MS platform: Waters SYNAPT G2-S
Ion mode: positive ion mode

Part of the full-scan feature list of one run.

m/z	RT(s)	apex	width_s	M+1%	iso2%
158.013	403	1.9e2	5	-	-
149.026	404	2.7e2	1	-	-
388.256	404	1.7e2	1	-	-
415.257	404	3.5e2	1	-	-
908.216	404	2.7e2	2	-	-
476.624	404	2.0e2	2	-	-
768.131	404	3.0e2	2	-	-
157.975	404	2.0e2	4	-	-
437.234	404	2.8e2	1	-	-
149.023	404	2.4e2	1	-	-
886.163	404	1.8e2	2	-	-
136.062	405	3.8e2	3	-	-
476.617	405	4.2e2	3	74	-
415.253	405	3.0e2	3	-	-
455.105	405	2.4e2	2	-	-
487.608	405	1.8e2	2	-	-
283.176	405	1.8e2	2	-	-
150.113	405	3.5e2	4	-	-
388.256	405	1.8e2	2	-	-
769.124	405	1.8e2	5	-	-
384.565	406	5.6e2	2	-	-
429.039	406	2.1e2	2	-	-
139.123	406	2.5e2	9	-	-
426.591	406	2.1e2	1	-	-
84.000	406	2.0e2	1	-	-
183.113	406	3.6e2	2	-	-
172.945	406	1.6e2	2	-	-
443.586	407	2.1e2	1	-	-
455.109	407	2.0e2	1	-	-
952.230	407	2.6e2	2	69	-
432.280	408	4.5e2	2	26	-
187.127	408	1.7e2	1	-	-
261.128	408	1.7e2	7	-	-
82.998	408	3.9e2	1	-	-
194.118	409	4.9e2	3	-	-
126.023	409	1.7e2	2	-	-
102.968	409	1.5e2	4	-	-
197.129	409	2.0e2	4	-	-
157.975	409	1.8e2	5	-	-
99.980	409	1.6e2	4	-	-
158.013	409	1.5e2	1	-	-
124.025	410	5.8e2	4	-	-
768.125	410	5.5e2	2	-	-
768.112	412	3.5e2	5	-	-
182.189	412	1.8e2	4	-	-
454.605	412	2.6e2	3	-	-
170.129	412	2.3e2	4	-	-
927.211	413	2.4e2	2	-	-
429.038	413	2.1e2	2	-	-
926.223	414	2.8e2	1	-	-
172.944	414	2.4e2	5	-	-
481.258	414	2.0e2	2	-	-
240.987	414	1.9e2	2	-	-
1008.255	415	1.6e2	3	-	-
459.281	415	2.9e2	2	-	-
158.012	415	2.2e2	1	-	-
463.610	415	5.5e2	2	39	-
415.253	415	2.2e2	1	-	-
182.190	415	1.7e2	4	-	-
744.679	415	1.8e2	2	-	-
82.998	415	4.5e2	8	-	-
111.092	415	3.6e2	1	-	-
454.611	415	2.5e2	1	-	-
477.310	415	1.9e2	2	-	-
256.964	416	5.9e2	3	-	-
214.953	416	2.9e2	3	-	-
769.125	416	1.8e2	4	-	-
495.629	416	4.4e2	2	48	-
385.065	416	3.1e2	2	-	-
463.613	416	4.4e2	2	-	-
432.281	416	2.8e2	2	-	-
744.179	416	2.5e2	2	-	-
454.604	416	1.9e2	1	-	-
99.979	416	1.6e2	2	-	-
150.111	417	2.9e2	1	-	-
183.114	417	2.7e2	2	-	-
1008.256	417	2.2e2	1	-	-
136.063	417	4.2e2	2	-	-
926.214	417	3.8e2	1	34	-
477.306	417	1.8e2	4	-	-
462.119	417	1.7e2	1	-	-
384.564	417	5.5e2	5	-	-
923.224	417	2.6e2	2	-	-
102.969	417	1.9e2	5	-	-
488.620	417	1.5e2	4	-	-
461.613	418	4.8e2	2	-	-
214.954	418	2.9e2	2	-	-
197.129	418	1.9e2	2	-	-
380.118	418	1.7e2	1	-	-
452.604	418	1.6e2	2	-	-
170.130	418	2.6e2	2	-	-
922.226	418	3.7e2	3	67	-
926.219	418	3.6e2	1	-	-
187.127	418	1.6e2	3	-	-
768.130	418	4.2e2	2	-	-
463.612	419	5.3e2	2	-	-
908.203	419	1.6e2	1	-	-
476.306	419	6.0e2	6	-	-
495.623	420	3.1e2	1	-	-
432.282	420	2.3e2	7	-	-
744.683	420	2.0e2	5	-	-
182.189	420	1.8e2	2	-	-
187.143	420	1.8e2	2	-	-
341.094	420	2.6e2	1	-	-
904.205	420	2.5e2	2	-	-
403.538	420	2.3e2	2	-	-
149.024	420	2.4e2	1	-	-
210.113	420	1.6e2	2	-	-
415.252	420	2.4e2	4	-	-
384.560	421	4.8e2	1	-	-
452.608	421	4.0e2	3	-	-
182.155	421	2.8e2	2	-	-
128.954	421	3.6e2	2	-	-
219.056	421	1.7e2	2	-	-
413.266	421	1.9e2	1	-	-
384.565	421	6.0e2	2	-	-
150.112	421	3.5e2	2	-	-
769.121	421	2.1e2	2	-	-
429.040	421	1.8e2	1	-	-
476.623	421	1.6e2	1	-	-
437.237	421	1.5e2	2	-	-
125.026	421	1.6e2	2	-	-
82.998	422	3.6e2	1	-	-
129.102	422	1.9e2	1	-	-
159.058	422	2.6e2	5	-	-
281.098	422	2.3e2	5	-	-
415.258	422	2.1e2	3	-	-
964.227	422	1.7e2	4	-	-
256.967	423	4.1e2	3	-	-
482.620	425	1.8e2	6	-	-
195.121	425	1.8e2	6	-	-
102.969	425	1.6e2	6	-	-
128.955	425	2.8e2	3	-	-
172.944	425	1.9e2	5	-	-
240.987	425	1.5e2	5	-	-
923.227	426	5.6e2	4	-	-
462.191	426	2.1e2	1	-	-
472.608	426	2.6e2	4	-	-
480.593	426	2.5e2	4	-	-
261.127	426	2.5e2	5	-	-
769.127	426	2.1e2	4	-	-
463.617	427	1.5e2	1	-	-
183.113	427	2.7e2	2	-	-
158.012	427	1.5e2	4	-	-
199.182	427	1.6e2	2	-	-
99.979	428	2.9e2	2	-	-
769.134	428	2.1e2	3	-	-
472.605	428	4.7e2	3	-	-
171.149	428	3.4e2	4	-	-
124.026	428	3.0e2	2	-	-
472.599	429	2.7e2	2	-	-
482.617	429	1.6e2	2	-	-
480.594	429	3.9e2	2	50	-
944.211	429	2.8e2	1	-	-
157.975	429	2.1e2	1	-	-
139.124	429	1.7e2	3	-	-
489.123	429	4.4e2	6	-	-
520.337	429	3.3e2	3	55	-
759.227	429	2.1e2	2	-	-
261.128	430	4.0e2	2	-	-
183.111	430	1.8e2	4	-	-
945.201	430	2.9e2	2	-	-
463.115	430	1.8e2	4	-	-
483.592	431	2.7e2	2	-	-
462.609	431	3.6e2	2	-	-
479.615	431	2.4e2	3	-	-
944.201	431	2.8e2	1	-	-
362.252	431	1.6e2	2	-	-
488.628	431	3.5e2	2	-	-
565.362	431	2.8e2	3	-	-
481.091	432	3.0e2	2	-	-
452.608	432	2.8e2	2	-	-
275.049	432	2.3e2	4	-	-
521.340	432	2.1e2	3	-	-
341.094	432	3.7e2	2	-	-
170.128	432	3.4e2	2	-	-
159.059	432	2.4e2	2	-	-
463.114	432	2.2e2	2	-	-
314.161	432	1.8e2	3	-	-
472.604	432	5.0e2	3	-	-
979.252	432	4.1e2	3	-	-
150.114	432	3.3e2	2	-	-
397.604	432	2.7e2	1	-	-
139.123	432	2.0e2	3	-	-
180.126	432	1.7e2	2	-	-
491.578	432	3.5e2	5	76	-
480.620	432	3.4e2	2	-	-
483.597	432	2.4e2	3	-	-
769.124	433	4.3e2	5	49	-
509.002	433	3.4e2	1	-	-
471.250	433	1.9e2	2	-	-
499.612	433	1.6e2	3	-	-
136.062	433	5.5e2	8	-	-
261.126	433	3.1e2	3	-	-
490.123	433	3.2e2	2	-	-
149.023	433	2.1e2	3	-	-
978.259	434	4.5e2	4	-	-
979.236	434	1.9e2	2	-	-
926.214	434	1.6e2	2	-	-
884.715	434	2.5e2	2	-	-
410.026	434	2.8e2	4	-	-
102.968	434	2.6e2	2	-	-
945.210	434	2.1e2	3	-	-
481.090	435	3.6e2	2	-	-
452.605	435	3.2e2	1	-	-
459.279	435	2.0e2	6	-	-
369.185	435	1.8e2	4	-	-
313.159	435	6.0e2	6	-	-
429.039	435	3.9e2	6	-	-
252.157	435	2.4e2	3	-	-
944.202	435	4.2e2	4	-	-
885.211	435	2.8e2	2	56	-
508.600	435	2.5e2	4	-	-
473.105	435	2.3e2	1	-	-
187.144	435	1.9e2	2	-	-
177.127	435	1.6e2	2	-	-
489.120	435	4.3e2	2	-	-
517.176	435	2.8e2	5	-	-
481.585	435	2.0e2	3	-	-
416.229	435	3.0e2	1	-	-
212.165	435	1.5e2	2	-	-
472.604	436	6.2e2	3	-	-
109.101	436	2.5e2	2	-	-
500.615	436	2.2e2	2	-	-
155.107	436	4.2e2	6	-	-
966.187	436	2.3e2	1	-	-
182.190	436	2.2e2	6	-	-
157.976	436	1.6e2	8	-	-
884.708	436	5.2e2	3	44	-
483.594	436	2.8e2	4	-	-
452.610	436	2.2e2	4	-	-
240.988	436	1.7e2	3	-	-
217.106	436	1.5e2	3	-	-
480.591	437	6.3e2	3	-	-
884.721	437	3.0e2	3	-	-
172.944	437	2.2e2	3	-	-
759.229	437	1.5e2	3	-	-
489.632	438	4.8e2	4	49	-
111.092	438	3.5e2	4	-	-
159.059	438	2.1e2	6	-	-
608.390	438	4.0e2	3	-	-
149.024	438	2.3e2	3	-	-
480.621	439	2.3e2	3	-	-
608.376	439	4.5e2	1	-	-
429.042	439	3.7e2	4	-	-
463.116	439	2.0e2	2	-	-
199.182	439	2.3e2	1	-	-
561.211	440	1.7e2	2	-	-
934.215	440	2.0e2	2	-	-
415.229	440	3.5e2	3	-	-
187.144	440	2.0e2	2	-	-
520.336	440	3.7e2	6	-	-
609.393	440	1.7e2	1	-	-
150.113	441	3.4e2	5	-	-
521.339	441	2.2e2	3	-	-
476.308	441	1.7e2	2	-	-
467.614	441	3.8e2	1	-	-
462.614	441	3.5e2	2	-	-
978.239	441	2.8e2	2	-	-
341.093	441	1.9e2	4	-	-
371.227	441	1.6e2	2	-	-
935.233	441	2.7e2	4	-	-
920.208	441	1.9e2	7	-	-
486.589	441	1.9e2	2	-	-
489.626	442	3.8e2	2	-	-
934.224	442	5.1e2	4	33	-
468.115	442	2.3e2	1	-	-
159.060	442	1.8e2	1	-	-
385.064	442	3.1e2	4	-	-
140.002	443	5.7e2	3	-	-
885.214	443	2.5e2	4	-	-
187.127	443	1.7e2	5	-	-
652.414	444	5.9e2	5	-	-
508.007	444	4.0e2	3	-	-
410.026	445	1.8e2	2	-	-
59.060	445	1.5e2	2	-	-
652.408	445	5.1e2	4	-	-
256.965	445	6.0e2	3	-	-
923.230	445	4.8e2	2	-	-
489.625	445	3.0e2	2	-	-
429.041	445	2.8e2	2	-	-
653.414	446	2.6e2	5	-	-
139.123	446	2.2e2	4	-	-
497.626	446	2.0e2	3	-	-
564.365	446	3.4e2	3	-	-
415.229	447	3.1e2	5	-	-
696.430	447	1.6e2	1	-	-
976.233	447	5.1e2	3	-	-
136.064	447	3.6e2	1	-	-
341.093	447	2.0e2	2	-	-
924.223	447	3.3e2	2	-	-
608.390	447	2.9e2	7	-	-
157.974	447	2.0e2	7	-	-
207.151	447	1.7e2	2	-	-
455.226	447	4.5e2	4	-	-
187.145	447	3.2e2	2	-	-
462.611	447	2.0e2	1	-	-
480.591	447	3.5e2	2	-	-
261.127	447	2.6e2	1	-	-
159.060	447	1.7e2	2	-	-
923.236	447	3.0e2	2	-	-
977.243	447	1.7e2	2	-	-
978.246	448	4.6e2	1	32	-
696.440	448	5.4e2	2	-	-
214.954	448	2.8e2	1	-	-
489.624	448	2.6e2	3	-	-
413.268	448	1.7e2	1	-	-
653.419	448	1.6e2	2	-	-
170.129	448	2.7e2	11	-	-
652.404	448	2.3e2	2	-	-
385.065	449	2.2e2	5	-	-
429.040	449	2.2e2	2	-	-
529.659	449	2.0e2	2	-	-
564.359	449	4.3e2	2	-	-
769.131	449	2.7e2	1	-	-
339.176	450	3.1e2	4	-	-
338.966	450	1.6e2	2	-	-
976.238	450	3.8e2	3	-	-
240.987	450	2.9e2	2	-	-
313.159	450	2.8e2	3	-	-
697.440	450	1.5e2	7	-	-
124.026	450	4.6e2	2	-	-
275.051	450	2.8e2	3	-	-
82.998	452	4.2e2	4	-	-
194.121	452	3.0e2	3	-	-
462.120	452	1.9e2	4	-	-
488.623	452	4.7e2	3	-	-
1006.487	452	2.7e2	5	-	-
384.570	452	4.6e2	1	-	-
182.192	452	4.2e2	8	-	-
1007.158	452	3.4e2	3	-	-
975.983	452	2.2e2	3	-	-
256.968	453	2.8e2	6	-	-
977.235	453	1.9e2	4	-	-
499.188	453	1.8e2	3	-	-
1007.489	453	2.9e2	3	-	-
755.368	453	2.9e2	6	-	-
429.040	453	2.9e2	1	-	-
1006.835	453	2.3e2	2	-	-
548.326	453	1.8e2	2	-	-
104.070	453	1.6e2	2	-	-
608.383	453	5.1e2	2	-	-
1001.485	453	3.4e2	1	-	-
1006.818	453	2.5e2	6	-	-
472.604	453	1.5e2	1	-	-
750.868	454	2.8e2	2	-	-
1000.481	454	3.5e2	2	-	-
429.035	455	1.6e2	2	-	-
769.125	455	3.4e2	3	-	-
158.013	455	1.8e2	2	-	-
1000.820	455	5.1e2	4	104	-
740.464	455	4.5e2	1	-	-
301.077	455	1.7e2	2	-	-
182.189	456	4.0e2	3	-	-
170.129	456	2.8e2	1	-	-
462.118	456	2.7e2	2	-	-
652.417	456	2.5e2	1	-	-
413.195	456	2.7e2	1	-	-
589.206	456	1.7e2	1	-	-
561.208	456	2.6e2	5	-	-
236.169	456	1.9e2	2	-	-
183.114	457	3.0e2	9	-	-
261.126	457	2.4e2	6	-	-
159.059	457	1.6e2	2	-	-
171.149	457	3.2e2	2	-	-
784.492	457	3.4e2	4	-	-
508.007	457	3.1e2	1	-	-
521.660	457	2.4e2	3	-	-
341.095	458	3.4e2	3	-	-
478.317	458	2.4e2	4	-	-
529.659	458	2.0e2	1	-	-
273.169	458	1.6e2	1	-	-
128.954	458	2.5e2	14	-	-
555.336	458	3.6e2	2	-	-
759.234	458	1.8e2	2	-	-
149.024	458	2.5e2	5	-	-
126.024	458	1.7e2	2	-	-
508.001	459	4.6e2	3	-	-
256.963	459	5.0e2	2	-	-
828.507	459	1.7e2	1	-	-
599.364	459	2.9e2	2	-	-
102.969	459	2.1e2	3	-	-
577.855	460	1.7e2	2	-	-
236.168	460	2.8e2	3	-	-
976.229	460	2.2e2	3	-	-
537.658	460	2.3e2	1	-	-
577.348	460	3.0e2	4	-	-
608.388	460	1.9e2	2	-	-
461.616	461	5.6e2	2	-	-
170.129	461	2.8e2	3	-	-
652.411	461	2.6e2	6	-	-
489.120	461	2.2e2	2	-	-
384.565	461	5.5e2	4	-	-
475.124	462	4.4e2	2	-	-
546.663	462	2.1e2	1	-	-
126.023	463	1.6e2	4	-	-
508.007	463	4.3e2	4	-	-
208.170	463	3.2e2	6	-	-
488.621	463	2.1e2	1	-	-
740.463	463	2.0e2	4	-	-
